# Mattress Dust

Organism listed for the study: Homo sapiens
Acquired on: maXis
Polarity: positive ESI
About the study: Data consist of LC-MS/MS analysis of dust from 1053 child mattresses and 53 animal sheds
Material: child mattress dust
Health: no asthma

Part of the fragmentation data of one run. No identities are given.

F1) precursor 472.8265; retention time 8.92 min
133.086:100 333.188:59 377.211:47 177.112:46 283.261:39 289.163:39 144.078:36 375.197:22 334.194:21 188.109:17 376.212:17 399.270:15 463.253:14 420.237:14 166.091:14 421.246:14 437.223:14

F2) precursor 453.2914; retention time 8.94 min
453.290:100 337.306:13 133.087:13 377.215:10 177.108:8 413.286:6 287.143:6 333.181:5 451.298:5 450.295:4

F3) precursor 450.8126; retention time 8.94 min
377.210:100 133.086:81 177.111:73 144.073:72 333.188:58 289.160:41 437.237:39 221.133:35

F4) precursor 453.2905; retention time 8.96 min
453.292:100 337.308:54 177.113:18 450.283:13 333.186:11

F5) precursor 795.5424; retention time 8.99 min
795.541:100

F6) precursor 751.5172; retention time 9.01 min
751.517:100 177.116:1 731.534:1

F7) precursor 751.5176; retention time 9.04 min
751.517:100

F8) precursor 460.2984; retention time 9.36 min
460.299:100 310.279:18 457.342:16 177.109:13 458.347:13

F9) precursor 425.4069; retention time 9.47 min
425.407:100 339.324:23 337.306:23 309.277:7 301.143:5

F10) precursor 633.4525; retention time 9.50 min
633.453:100

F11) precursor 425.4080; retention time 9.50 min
425.408:100 337.307:17 339.322:16 338.308:8 141.137:5

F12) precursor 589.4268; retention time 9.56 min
589.426:100

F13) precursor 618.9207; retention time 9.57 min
617.420:100 133.084:93 177.110:50 144.077:45 377.214:37 221.138:36 397.109:34 188.096:29 333.191:27 166.090:26 421.232:24

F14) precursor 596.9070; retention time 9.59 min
177.111:100 133.086:82 144.074:73 166.088:49 377.212:40 188.100:34 333.183:34 210.112:32 221.139:29 413.288:28 289.157:22 422.246:21 211.244:18

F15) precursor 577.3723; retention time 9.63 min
577.372:100 575.405:8 144.074:8 133.084:8 377.216:7 177.111:6 166.089:5 574.400:4 221.136:4 375.195:4 575.284:3 334.184:3

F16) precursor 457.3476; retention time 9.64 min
457.347:100 339.322:12 325.304:2 311.289:2 340.325:2

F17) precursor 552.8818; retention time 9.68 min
177.110:100 133.086:82 199.128:66 166.087:47 309.275:42 377.206:34 144.074:32 283.257:25 385.259:23

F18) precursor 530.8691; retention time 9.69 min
177.111:100 133.086:77 144.076:62 333.185:40 166.088:39 221.134:38 188.100:32 377.213:29 457.311:27 375.193:25 481.254:21 525.279:21 334.187:18 419.224:18 134.087:17

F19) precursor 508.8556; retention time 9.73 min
177.112:100 133.087:78 144.076:57 377.213:46 333.185:32 339.108:28 419.227:25 166.094:25 421.236:25 289.162:24

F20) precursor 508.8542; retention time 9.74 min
133.086:100 177.111:98 144.079:79 166.085:57 377.210:56 427.344:49 221.137:45 419.229:45 333.185:41 289.157:36

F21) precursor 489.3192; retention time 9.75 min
489.317:100 487.351:15 377.217:8 177.111:7 133.089:6 144.075:6 333.192:5 375.194:4 221.139:4 363.162:4 289.163:4 421.237:4 481.267:3 427.326:3

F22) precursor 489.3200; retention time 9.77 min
489.321:100 177.111:10 166.087:6 333.185:6 133.088:6 481.261:5 377.208:5 419.224:5 188.098:5 221.140:5 487.360:4 144.075:4 482.263:4 289.154:3 463.243:3 265.160:3 399.272:3

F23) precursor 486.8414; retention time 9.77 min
133.086:100 177.111:60 333.186:60 481.260:48 166.087:43 144.074:34 377.215:31 188.100:26 155.103:25 199.091:24 484.436:24

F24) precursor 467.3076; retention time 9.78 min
467.305:100 377.212:15 283.257:9 333.184:8 177.112:8 421.237:7 437.235:7 133.087:7 144.074:6 143.104:6 221.134:4

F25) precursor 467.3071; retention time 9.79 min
467.306:100 377.209:16 133.084:9 283.261:8 143.103:5 289.162:5 333.184:4 177.112:4 464.302:4

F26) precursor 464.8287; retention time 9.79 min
144.077:100 437.229:83 133.084:80 333.184:80 177.111:52 289.157:36

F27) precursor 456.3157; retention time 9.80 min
339.323:100 325.307:27 340.325:18 333.189:8 177.110:8 311.291:7

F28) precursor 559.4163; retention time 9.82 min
559.416:100 309.272:1

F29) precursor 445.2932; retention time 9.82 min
445.293:100 311.293:74 443.335:19 312.298:18 133.083:15

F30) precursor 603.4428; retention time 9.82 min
603.442:100

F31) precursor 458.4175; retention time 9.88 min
311.291:100 312.295:31 339.325:17 458.416:17 325.306:5 340.331:5 313.297:4 456.397:4 310.304:3

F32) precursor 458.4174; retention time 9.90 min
311.290:100 312.295:27 458.416:15 339.319:11 313.296:6 340.329:5

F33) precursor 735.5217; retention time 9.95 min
735.520:100

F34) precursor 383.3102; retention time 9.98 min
383.310:100 368.385:55 338.374:20 350.373:12 324.362:5 311.292:5

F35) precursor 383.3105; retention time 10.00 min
383.309:100 368.387:25 338.372:11 350.377:10 324.358:5

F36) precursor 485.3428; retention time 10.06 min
485.344:100 283.261:11 157.119:8 171.137:5

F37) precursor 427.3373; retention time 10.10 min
427.338:100 339.323:11 340.325:2 309.279:1

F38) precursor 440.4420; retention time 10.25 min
255.230:100 440.440:24 256.230:20 353.340:9 283.254:6

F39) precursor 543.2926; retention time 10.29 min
543.291:100 423.342:5 142.939:5 463.339:3

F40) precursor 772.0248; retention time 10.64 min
144.076:100 188.101:99 133.085:98 177.111:69 166.088:48 289.157:31 117.089:30 421.243:29 210.115:28 443.300:26 336.252:25 221.138:24 155.093:22

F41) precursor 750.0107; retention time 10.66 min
133.086:100 177.111:82 166.087:63 144.076:62 221.136:59 188.101:48 377.212:31 333.188:31 421.245:28 146.094:27 750.015:26 485.343:21 265.160:21 419.216:20 471.328:20 455.345:18 334.187:18 515.361:17

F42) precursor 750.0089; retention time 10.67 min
177.108:100 133.086:85 144.076:65 341.339:37 232.124:30 750.008:29 221.139:27 289.158:27 210.113:25 188.101:25 314.243:25 166.086:23 745.421:21 421.234:20

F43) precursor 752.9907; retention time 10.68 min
752.991:100 144.075:16 177.110:10 166.087:10 133.083:9 117.091:5 210.112:5

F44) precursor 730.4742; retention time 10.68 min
730.474:100 166.089:12 144.075:12 177.110:9 133.085:7 188.100:6 377.214:5 265.160:3 727.997:3 333.190:3 221.136:3 421.249:3 276.148:3

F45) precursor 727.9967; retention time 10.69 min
133.086:100 177.112:80 144.074:79 166.087:70 188.102:64 377.213:62 221.135:34 413.294:33 210.113:32 232.127:32 180.102:31 265.162:28 309.187:28 333.184:26 175.094:26 341.340:26 421.237:24 131.072:24

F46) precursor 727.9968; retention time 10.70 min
133.085:100 177.110:69 166.089:45 144.075:43 377.212:30 188.100:30 333.187:24 199.124:17 221.136:16 222.138:16 232.124:14 155.098:13 419.230:13 421.234:13 289.159:11 336.248:11 413.287:11 117.090:10

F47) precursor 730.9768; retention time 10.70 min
730.974:100 144.078:8 133.085:6 177.109:5 166.087:5 232.123:4 377.211:4 188.102:4 333.184:4 117.091:4 221.135:3 289.168:3

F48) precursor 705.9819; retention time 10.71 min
177.110:100 144.076:88 133.086:87 166.090:86 421.235:49 221.135:46 377.214:38 188.100:33 657.368:29 333.186:25 485.347:20 523.269:20 314.239:17 465.267:17 175.095:17 309.187:17 515.355:16 265.164:16

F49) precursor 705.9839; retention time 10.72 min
133.085:100 177.110:87 144.076:73 166.088:60 210.113:33 221.138:32 188.101:27 421.239:26 232.126:25 377.211:25 265.156:21 375.187:18 289.154:18 117.089:18 465.260:17 287.148:15 657.356:15 385.360:14

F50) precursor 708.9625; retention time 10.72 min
708.963:100 144.075:8 133.086:7 333.186:6 188.102:6 177.112:6 166.089:5 331.167:4 377.210:4 657.373:3 457.311:3 221.137:3 134.089:3 643.471:2 210.117:2 421.239:2

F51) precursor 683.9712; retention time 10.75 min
133.086:100 177.110:84 166.089:65 144.076:54 221.135:42 188.100:39 377.212:32 333.185:26 254.138:17 422.239:16 457.314:16 102.067:16 289.157:14 210.115:14 657.360:13 155.094:12 378.222:12 131.067:12

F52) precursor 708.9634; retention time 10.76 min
708.963:100 166.087:12 377.222:10 144.077:10 177.111:9 188.100:7 333.188:7 133.086:6

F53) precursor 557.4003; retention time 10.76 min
557.400:100 555.421:31

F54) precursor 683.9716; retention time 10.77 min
133.085:100 177.111:94 144.075:75 166.088:56 377.212:48 333.188:33 117.091:25 289.161:24 178.117:23 221.138:21 188.102:21 210.117:20 421.237:20 557.403:18 122.064:18 419.225:18 683.974:16 232.126:16

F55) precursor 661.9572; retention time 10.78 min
133.085:100 144.076:86 177.111:75 166.089:67 377.212:37 188.101:28 265.158:24 333.186:24 221.133:23 178.115:21 421.238:17 513.374:17 122.061:16 483.356:16 499.354:16 657.360:16 485.335:16 155.098:15

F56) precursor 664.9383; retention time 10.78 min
664.937:100 166.088:7 144.076:7 177.111:7 377.210:6 221.137:5 210.112:5 133.085:4 421.238:3 657.360:3 289.159:3 333.185:2 331.173:2 188.100:2 232.127:2 419.224:2 501.339:2 134.088:2

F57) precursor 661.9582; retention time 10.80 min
177.111:100 144.076:99 166.088:95 133.085:92 377.207:83 188.101:70 659.463:59 333.188:44 421.237:42 657.370:39 111.118:33 210.117:33 221.137:31 134.090:24 265.163:24 485.334:22 102.068:22 178.115:19

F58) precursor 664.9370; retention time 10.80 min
664.936:100 133.085:11 166.089:10 188.103:8 177.110:7 144.074:7 265.163:6 377.211:6 210.112:4 333.188:4 289.156:3 349.178:3 221.140:3 421.239:3 657.375:3

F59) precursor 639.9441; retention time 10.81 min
177.111:100 133.086:95 144.074:76 377.209:41 166.087:36 188.100:30 333.182:29 221.135:29 613.340:24 102.066:19 422.231:18 485.344:18 421.233:18 134.091:17 375.195:16 419.218:16 178.115:15 232.124:15

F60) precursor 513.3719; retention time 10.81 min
513.373:100 511.394:58 171.140:7 283.259:7 185.151:6 157.121:5 311.290:5
